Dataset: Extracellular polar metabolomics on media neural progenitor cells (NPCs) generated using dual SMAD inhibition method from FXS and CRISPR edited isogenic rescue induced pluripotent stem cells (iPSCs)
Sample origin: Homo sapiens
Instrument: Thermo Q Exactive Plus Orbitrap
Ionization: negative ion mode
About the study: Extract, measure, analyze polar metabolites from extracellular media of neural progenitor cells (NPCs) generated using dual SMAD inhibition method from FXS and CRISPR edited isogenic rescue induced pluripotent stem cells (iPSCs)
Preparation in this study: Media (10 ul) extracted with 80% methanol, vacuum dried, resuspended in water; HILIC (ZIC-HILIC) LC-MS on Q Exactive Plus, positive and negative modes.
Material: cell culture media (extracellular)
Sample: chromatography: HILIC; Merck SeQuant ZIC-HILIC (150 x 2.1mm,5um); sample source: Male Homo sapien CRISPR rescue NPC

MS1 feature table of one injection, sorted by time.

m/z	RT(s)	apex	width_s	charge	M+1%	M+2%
174.066	326	2.7e5	6	-	-	-
89.013	326	2.3e5	7	-	-	-
230.104	326	2.3e5	2	-	-	-
243.099	326	2.3e5	4	-	-	-
155.035	326	2.1e5	4	-	-	-
89.027	326	1.8e5	8	-	-	-
226.073	326	1.7e5	2	-	-	-
242.104	326	1.6e5	4	-	-	-
255.100	326	1.6e5	3	-	-	-
241.084	326	1.6e5	6	-	-	-
199.062	326	1.5e5	4	-	-	-
227.104	326	1.3e5	4	-	-	-
269.116	326	1.2e5	3	-	-	-
267.100	326	1.2e5	4	-	-	-
264.100	326	1.1e5	4	-	-	-
337.017	326	8.5e4	4	-	-	-
579.208	326	1.7e5	7	-	-	-
130.090	327	3.1e5	14	-	-	-
277.071	327	1.2e5	4	-	-	-
513.146	327	3.7e5	13	-	-	-
237.147	327	1.4e5	4	-	-	-
133.051	328	6.7e5	6	-	-	-
449.182	328	1.0e5	7	-	-	-
253.086	330	3.8e5	8	-	-	-
93.970	330	2.6e5	6	-	-	-
237.047	330	2.5e5	4	-	-	-
106.979	331	3.0e5	11	-	-	-
78.965	331	2.8e5	66	-	-	-
499.168	333	1.9e5	12	-	-	-
238.106	333	4.6e5	7	-	-	-
241.091	333	3.1e5	6	-	-	-
951.389	334	5.3e5	13	-	-	-
93.970	334	4.1e5	11	-	-	-
97.180	334	3.9e5	20	-	-	-
129.031	335	4.4e5	23	-	-	-
240.084	335	3.6e5	16	-	-	-
241.092	336	3.9e5	10	-	-	-
135.944	337	3.3e5	8	-	-	-
235.326	337	2.3e5	8	-	-	-
110.023	337	2.1e5	6	-	-	-
129.055	337	2.1e5	7	-	-	-
92.024	338	6.7e5	6	-	-	-
124.050	338	4.2e5	6	-	-	-
81.950	338	2.6e5	13	-	-	-
498.176	340	5.6e5	19	-	-	-
193.065	340	4.2e5	18	-	-	-
136.005	340	3.5e5	6	-	-	-
448.180	340	4.8e5	27	-	-	-
238.107	340	3.9e5	8	-	-	-
120.065	341	5.7e5	95	-	-	-
237.140	341	5.5e5	7	-	-	-
284.268	341	3.0e5	112	-	-	-
281.249	341	2.9e5	107	-	-	-
227.201	342	2.1e5	36	-	-	-
275.048	344	1.4e5	24	-	-	-
213.089	347	3.3e5	13	-	-	-
185.111	347	9.6e4	43	-	-	-
260.077	348	1.0e5	8	-	-	-
516.223	349	4.9e5	11	-	-	-
548.196	349	2.5e5	10	-	-	-
150.039	349	1.9e5	10	-	-	-
191.019	349	1.9e5	11	-	-	-
435.113	350	6.6e4	6	-	-	-
133.051	351	5.5e5	6	-	-	-
166.061	351	1.3e5	6	-	-	-
94.991	351	8.7e4	7	-	-	-
514.149	351	7.3e4	20	-	-	-
153.055	351	5.7e4	6	-	-	-
517.227	351	1.1e5	8	-	-	-
323.099	351	6.2e4	94	-	-	-
94.976	352	1.5e5	4	-	-	-
166.017	352	8.0e4	6	-	-	-
138.055	352	7.5e4	21	-	-	-
401.161	352	5.8e4	13	-	-	-
434.110	353	3.0e5	8	-	-	-
237.139	353	8.6e4	7	-	-	-
74.006	354	3.5e5	13	-	-	-
77.005	354	1.4e5	14	-	-	-
92.974	354	9.7e4	43	-	-	-
430.187	354	8.0e4	10	-	-	-
278.116	354	7.0e4	6	-	-	-
176.001	355	3.1e5	13	-	-	-
144.029	355	3.0e5	17	-	-	-
108.977	355	2.1e5	13	-	-	-
352.064	355	9.6e4	14	-	-	-
549.014	355	8.7e4	10	-	-	-
372.146	355	7.8e4	17	-	-	-
513.147	355	4.1e5	18	-	-	-
126.019	357	2.6e5	18	-	-	-
146.045	357	2.6e5	16	-	-	-
419.043	357	1.0e5	10	-	-	-
201.089	357	9.4e4	9	-	-	-
141.066	357	9.2e4	33	-	-	-
158.081	357	6.0e4	11	-	-	-
315.069	357	1.2e5	17	-	-	-
249.089	357	8.6e4	7	-	-	-
244.083	357	7.6e4	5	-	-	-
264.100	357	7.6e4	6	-	-	-
267.100	357	6.6e4	7	-	-	-
266.116	357	6.5e4	6	-	-	-
